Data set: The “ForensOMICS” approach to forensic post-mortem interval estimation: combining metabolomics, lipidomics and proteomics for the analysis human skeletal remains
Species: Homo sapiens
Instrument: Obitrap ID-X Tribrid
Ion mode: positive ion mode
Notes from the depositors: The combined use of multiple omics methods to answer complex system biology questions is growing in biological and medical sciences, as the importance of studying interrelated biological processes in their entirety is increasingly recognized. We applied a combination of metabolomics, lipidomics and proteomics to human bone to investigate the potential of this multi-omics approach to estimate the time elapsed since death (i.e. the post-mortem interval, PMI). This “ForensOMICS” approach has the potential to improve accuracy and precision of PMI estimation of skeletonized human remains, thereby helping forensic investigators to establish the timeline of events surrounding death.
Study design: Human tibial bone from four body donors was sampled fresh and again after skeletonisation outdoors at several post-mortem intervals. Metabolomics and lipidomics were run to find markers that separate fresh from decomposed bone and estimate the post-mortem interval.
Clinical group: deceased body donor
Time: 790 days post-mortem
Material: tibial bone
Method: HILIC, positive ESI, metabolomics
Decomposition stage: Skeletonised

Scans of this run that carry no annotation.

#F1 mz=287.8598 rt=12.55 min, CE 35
|m/z|Intensity|
|-----|-----|
|173.462|999|
|60.073|263|
|245.538|252|
|180.068|239|
|89.185|226|
|123.297|226|
|176.233|226|
|61.435|209|
|176.579|205|
|62.687|203|
|216.495|191|

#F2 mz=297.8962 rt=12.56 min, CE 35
|m/z|Intensity|
|-----|-----|
|87.044|999|
|95.085|730|
|136.155|642|
|134.866|610|
|139.146|557|
|107.096|553|

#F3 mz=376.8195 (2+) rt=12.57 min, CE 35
|m/z|Intensity|
|-----|-----|
|296.862|999|
|173.457|970|
|173.465|550|
|198.895|387|
|278.850|346|
|366.819|304|
|314.871|300|
|593.037|282|
|467.734|280|
|285.280|271|
|214.652|263|
|226.022|261|
|176.011|248|
|208.474|238|
|173.705|213|
|142.937|204|
|98.589|169|
|94.818|144|
|95.388|136|
|86.346|131|
|89.534|121|

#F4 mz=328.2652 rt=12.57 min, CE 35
|m/z|Intensity|
|-----|-----|
|98.984|999|
|75.026|468|
|93.036|465|
|117.072|276|
|230.246|149|
|304.230|144|
|133.085|138|

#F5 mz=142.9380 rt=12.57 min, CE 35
|m/z|Intensity|
|-----|-----|
|59.922|999|
|113.060|918|
|104.885|874|
|104.096|805|

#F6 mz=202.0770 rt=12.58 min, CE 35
|m/z|Intensity|
|-----|-----|
|202.077|999|
|118.865|30|
|147.187|29|
|67.888|27|

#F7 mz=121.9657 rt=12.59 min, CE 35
|m/z|Intensity|
|-----|-----|
|62.929|999|
|86.916|691|
|54.895|579|

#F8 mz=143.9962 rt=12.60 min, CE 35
|m/z|Intensity|
|-----|-----|
|92.029|999|
|129.903|871|
|90.987|871|

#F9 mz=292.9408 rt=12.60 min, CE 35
|m/z|Intensity|
|-----|-----|
|147.357|999|
|173.459|941|
|147.366|841|
|147.348|714|
|147.375|638|
|147.340|568|
|147.322|514|
|167.381|489|
|184.773|463|
|99.530|461|
|66.400|460|
|242.618|451|
|70.332|437|
|85.920|424|
|73.945|423|
|95.397|421|
|136.359|420|
|186.352|411|
|215.201|368|

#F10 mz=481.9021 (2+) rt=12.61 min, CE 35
|m/z|Intensity|
|-----|-----|
|269.925|999|
|268.941|345|
|173.459|308|
|147.359|255|
|366.909|218|
|147.349|203|
|292.940|189|
|287.934|184|
|147.376|164|
|318.868|163|
|147.367|163|
|767.221|156|
|517.936|155|
|147.342|155|
|348.668|148|
|251.913|146|
|682.091|142|
|294.839|139|
|513.624|138|
|235.724|128|
|289.552|125|
|181.822|120|

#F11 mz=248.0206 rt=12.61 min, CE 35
|m/z|Intensity|
|-----|-----|
|212.864|999|
|124.065|962|
|90.933|950|
|212.156|901|
|119.032|894|
|55.982|874|

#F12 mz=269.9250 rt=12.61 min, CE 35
|m/z|Intensity|
|-----|-----|
|173.459|999|
|162.799|188|
|61.741|177|
|169.776|174|
|77.835|173|
|145.557|163|
|56.119|150|

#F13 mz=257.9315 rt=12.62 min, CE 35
|m/z|Intensity|
|-----|-----|
|142.938|999|
|137.074|135|
|89.064|130|
|86.058|121|

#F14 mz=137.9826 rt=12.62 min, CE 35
|m/z|Intensity|
|-----|-----|
|65.402|999|
|59.719|951|
|52.211|927|
|111.025|904|
|50.387|902|
|51.414|888|
|58.522|874|

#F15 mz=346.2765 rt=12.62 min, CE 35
|m/z|Intensity|
|-----|-----|
|93.036|999|
|304.229|904|
|75.026|504|
|117.073|374|
|286.218|232|
|223.830|161|
|188.205|161|
|107.904|159|
|166.170|157|
|189.158|156|
|69.973|155|
|185.121|146|
|68.030|137|

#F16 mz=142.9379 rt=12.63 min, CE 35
|m/z|Intensity|
|-----|-----|
|75.024|999|
|86.046|922|
|139.873|899|
|78.931|858|

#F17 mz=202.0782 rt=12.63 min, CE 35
|m/z|Intensity|
|-----|-----|
|202.077|999|
|173.461|212|
|82.663|33|
|176.387|33|
|65.654|32|
|195.360|32|
|67.696|32|
|170.981|31|
|193.247|31|

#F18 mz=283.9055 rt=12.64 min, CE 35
|m/z|Intensity|
|-----|-----|
|89.059|999|
|106.966|757|
|123.993|515|
|133.085|362|
|73.028|332|
|89.884|293|
|56.037|288|
|261.873|278|
|77.040|275|

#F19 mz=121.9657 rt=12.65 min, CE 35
|m/z|Intensity|
|-----|-----|
|93.057|999|
|53.962|539|
|51.936|517|
|94.052|505|
|85.869|473|

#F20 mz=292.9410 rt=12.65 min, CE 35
|m/z|Intensity|
|-----|-----|
|173.462|999|
|101.059|675|
|263.230|371|
|175.372|333|
|222.336|332|
|94.516|324|
|77.086|315|

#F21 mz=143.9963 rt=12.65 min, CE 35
|m/z|Intensity|
|-----|-----|
|84.959|999|
|98.059|696|
|95.106|661|
|78.089|620|
|123.065|601|
|142.035|549|
|77.975|538|

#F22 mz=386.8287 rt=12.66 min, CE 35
|m/z|Intensity|
|-----|-----|
|208.904|999|
|173.464|756|
|121.485|561|
|67.103|466|
|91.851|463|
|280.069|454|
|86.234|450|
|62.384|449|
|99.268|438|
|111.412|424|
|152.256|412|
|80.016|411|
|88.781|408|
|91.160|391|

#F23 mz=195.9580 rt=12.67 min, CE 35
|m/z|Intensity|
|-----|-----|
|173.457|999|
|173.467|591|
|71.119|312|
|95.798|281|
|120.827|278|
|161.751|277|
|59.777|276|
|60.452|274|
|106.642|265|
|97.869|259|
|143.818|256|
|109.478|253|
|103.786|252|

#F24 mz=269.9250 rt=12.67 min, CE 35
|m/z|Intensity|
|-----|-----|
|173.463|999|
|169.943|263|
|67.220|220|
|66.036|200|
|107.657|196|
|98.526|192|
|157.335|191|
|84.807|177|
|150.789|172|
|64.623|171|
|104.847|170|

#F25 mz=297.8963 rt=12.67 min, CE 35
|m/z|Intensity|
|-----|-----|
|274.879|999|
|87.043|930|
|205.015|827|
|109.101|824|
|202.804|762|
|92.021|735|

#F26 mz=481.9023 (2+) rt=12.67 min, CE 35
|m/z|Intensity|
|-----|-----|
|269.925|999|
|173.461|413|
|268.941|328|
|147.360|313|
|283.174|296|
|147.351|264|
|269.910|212|
|800.239|208|
|147.342|208|
|653.045|204|
|147.369|198|
|958.356|192|
|147.378|189|
|379.283|188|
|216.257|179|
|204.552|175|
|182.052|175|
|245.930|174|
|147.333|171|
|144.393|167|
|167.894|165|
|147.325|160|

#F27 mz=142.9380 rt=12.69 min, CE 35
|m/z|Intensity|
|-----|-----|
|66.151|999|
|56.374|936|
|96.488|872|
|53.225|853|
|66.522|848|
|136.745|841|
|126.894|837|
|54.340|758|
|52.159|739|

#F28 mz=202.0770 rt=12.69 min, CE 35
|m/z|Intensity|
|-----|-----|
|202.077|999|
|173.463|96|
|102.091|55|
|173.455|54|
|167.576|32|
|85.986|30|
|57.686|28|
|52.679|26|

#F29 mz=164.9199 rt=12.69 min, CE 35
|m/z|Intensity|
|-----|-----|
|164.920|999|
|110.959|980|
|134.952|843|
|162.901|783|

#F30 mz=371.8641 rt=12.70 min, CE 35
|m/z|Intensity|
|-----|-----|
|274.880|999|
|89.059|338|
|254.061|208|
|213.151|207|
|243.005|197|

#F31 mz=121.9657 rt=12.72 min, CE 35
|m/z|Intensity|
|-----|-----|
|94.065|999|
|93.057|882|
|68.010|583|
|80.049|577|
|66.027|560|
|79.094|511|
|57.044|503|

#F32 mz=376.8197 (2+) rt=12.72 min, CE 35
|m/z|Intensity|
|-----|-----|
|173.463|999|
|296.862|849|
|198.895|366|
|407.835|196|
|608.492|188|
|290.911|175|
|369.252|173|
|148.003|155|
|146.680|151|
|163.320|144|
|127.005|140|
|126.826|130|
|127.094|122|
|106.919|118|
|108.150|116|
|106.685|112|
|100.306|109|
|98.507|108|
|107.979|103|
|95.900|100|
|96.134|99|
|97.235|98|

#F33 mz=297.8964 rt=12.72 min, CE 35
|m/z|Intensity|
|-----|-----|
|225.123|999|
|87.043|991|
|255.826|837|
|240.831|781|
|81.895|733|

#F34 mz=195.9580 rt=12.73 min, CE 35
|m/z|Intensity|
|-----|-----|
|173.460|999|
|129.667|179|
|82.158|174|
|53.660|173|
|180.578|166|
|94.284|162|
|74.365|160|
|142.530|155|
|156.339|151|
|51.961|150|
|181.895|149|
|134.206|148|
|119.255|144|
|87.790|142|

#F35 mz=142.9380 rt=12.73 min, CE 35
|m/z|Intensity|
|-----|-----|
|67.075|999|
|108.996|991|
|93.098|979|
|56.927|922|

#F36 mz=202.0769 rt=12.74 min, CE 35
|m/z|Intensity|
|-----|-----|
|202.077|999|
|173.463|115|
|52.177|50|
|56.268|42|
|93.464|35|
|122.716|34|
|53.547|33|
|173.689|32|
|55.119|32|
|78.817|31|
|122.417|31|
|78.585|30|
|65.248|29|
|71.673|29|
|58.874|28|

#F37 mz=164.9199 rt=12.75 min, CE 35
|m/z|Intensity|
|-----|-----|
|147.362|999|
|147.353|842|
|147.371|800|
|147.344|758|
|69.055|462|
|89.563|460|
|71.273|447|
|100.641|442|
|55.183|438|
|131.029|438|
|147.379|433|
|131.076|430|
|141.539|428|
|67.528|425|
|78.408|424|
|100.141|406|

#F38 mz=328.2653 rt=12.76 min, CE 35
|m/z|Intensity|
|-----|-----|
|98.984|999|
|93.036|698|
|117.072|299|
|304.229|263|
|75.026|166|
|279.102|160|
|89.059|151|
|116.052|139|

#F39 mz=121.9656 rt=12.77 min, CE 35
|m/z|Intensity|
|-----|-----|
|105.069|999|
|115.141|913|
|81.102|878|
|94.878|818|

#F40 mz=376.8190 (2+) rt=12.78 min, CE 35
|m/z|Intensity|
|-----|-----|
|296.863|999|
|147.355|608|
|173.464|606|
|147.365|600|
|278.850|553|
|147.374|500|
|173.457|403|
|359.841|393|
|343.620|370|
|319.880|362|
|194.239|354|
|601.795|341|
|147.346|338|
|238.449|335|
|262.820|332|
|147.337|295|
|147.475|283|
|131.730|279|
|149.778|275|
|163.758|267|
|104.208|214|
|120.195|213|

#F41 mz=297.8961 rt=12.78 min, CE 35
|m/z|Intensity|
|-----|-----|
|87.043|999|
|68.986|601|
|90.927|599|
|154.814|553|
|81.073|539|

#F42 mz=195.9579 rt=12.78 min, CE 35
|m/z|Intensity|
|-----|-----|
|173.460|999|
|179.599|468|
|57.197|365|
|59.057|342|

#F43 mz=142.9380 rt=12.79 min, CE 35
|m/z|Intensity|
|-----|-----|
|51.413|999|
|63.546|990|
|124.988|990|
|99.334|948|
|65.481|939|
|76.827|930|
|54.973|887|
|81.591|866|
|83.086|860|
|80.318|851|
|61.231|827|
|98.743|825|

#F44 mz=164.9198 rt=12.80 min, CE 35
|m/z|Intensity|
|-----|-----|
|164.919|999|
|80.871|808|
|124.159|781|
|77.943|707|

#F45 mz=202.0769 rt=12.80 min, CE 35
|m/z|Intensity|
|-----|-----|
|202.077|999|
|56.943|32|
|62.019|32|
|117.060|32|
|108.074|31|
|161.798|30|

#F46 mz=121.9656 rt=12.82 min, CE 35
|m/z|Intensity|
|-----|-----|
|71.036|999|
|80.049|902|
|76.945|884|
|110.058|855|

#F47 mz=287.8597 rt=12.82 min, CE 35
|m/z|Intensity|
|-----|-----|
|147.364|999|
|147.355|890|
|147.374|872|
|147.346|829|
|173.463|719|
|173.456|719|
|262.539|524|
|147.338|513|
|132.210|500|
|130.572|500|
|117.614|496|
|108.089|482|
|86.287|441|

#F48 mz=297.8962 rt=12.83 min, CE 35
|m/z|Intensity|
|-----|-----|
|87.044|999|
|169.123|521|
|66.049|519|
|183.787|440|
|69.063|420|
|85.987|416|
|58.949|391|

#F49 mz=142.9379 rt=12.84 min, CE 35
|m/z|Intensity|
|-----|-----|
|118.967|999|
|57.734|647|
|111.542|544|
|81.369|495|
|69.963|490|
|55.570|485|

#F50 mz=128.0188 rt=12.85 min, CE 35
|m/z|Intensity|
|-----|-----|
|52.384|999|
|86.079|959|
|88.340|858|
|59.130|837|
|87.142|824|
|97.531|798|

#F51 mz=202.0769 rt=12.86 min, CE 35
|m/z|Intensity|
|-----|-----|
|202.077|999|
|184.049|33|
|100.873|30|

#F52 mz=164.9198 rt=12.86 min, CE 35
|m/z|Intensity|
|-----|-----|
|164.919|999|
|115.899|550|
|160.038|508|
|94.133|449|

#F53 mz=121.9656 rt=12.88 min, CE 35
|m/z|Intensity|
|-----|-----|
|99.983|999|
|66.003|928|
|55.894|913|
|76.947|795|
|52.016|755|
|105.107|683|

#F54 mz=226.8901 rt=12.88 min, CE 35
|m/z|Intensity|
|-----|-----|
|100.112|999|
|88.934|295|
|128.904|274|
|77.028|268|
|59.894|266|
|115.970|240|
|55.998|234|

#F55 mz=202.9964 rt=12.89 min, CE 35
|m/z|Intensity|
|-----|-----|
|100.024|999|
|179.980|459|
|82.013|337|
|197.991|200|
|133.049|118|
|126.945|113|

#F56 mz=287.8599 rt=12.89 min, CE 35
|m/z|Intensity|
|-----|-----|
|107.848|999|
|62.954|939|
|142.010|898|
|169.933|879|
|140.009|877|
|100.033|857|
|59.049|845|
|183.197|831|
|239.991|830|
|70.013|820|
|119.849|778|

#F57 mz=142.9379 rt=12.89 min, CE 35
|m/z|Intensity|
|-----|-----|
|131.042|999|
|91.116|998|
|129.965|996|
|71.040|939|
|102.869|901|
|93.123|866|
|110.966|761|

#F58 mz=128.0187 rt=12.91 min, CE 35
|m/z|Intensity|
|-----|-----|
|84.656|999|
|109.655|920|
|54.410|859|
|54.537|849|
|85.989|796|
|54.062|761|

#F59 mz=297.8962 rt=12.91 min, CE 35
|m/z|Intensity|
|-----|-----|
|87.044|999|
|264.316|697|
|252.270|670|
|139.997|640|

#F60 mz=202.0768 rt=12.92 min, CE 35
|m/z|Intensity|
|-----|-----|
|202.077|999|
|102.091|37|
|177.945|34|
|77.036|30|

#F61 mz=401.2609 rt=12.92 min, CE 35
|m/z|Intensity|
|-----|-----|
|89.059|999|
|280.880|727|
|166.843|611|
|284.965|608|
|71.940|605|
|251.092|598|
|111.930|559|
|68.035|557|
|221.844|549|
|133.085|545|
|104.144|488|

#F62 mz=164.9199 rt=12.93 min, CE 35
|m/z|Intensity|
|-----|-----|
|164.920|999|
|98.028|750|
|69.948|732|
|51.065|699|
|54.908|694|

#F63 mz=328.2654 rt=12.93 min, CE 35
|m/z|Intensity|
|-----|-----|
|98.984|999|
|93.036|633|
|117.072|301|
|75.026|293|
|89.059|200|
|133.086|182|
|114.844|132|
|284.293|128|
|267.805|123|
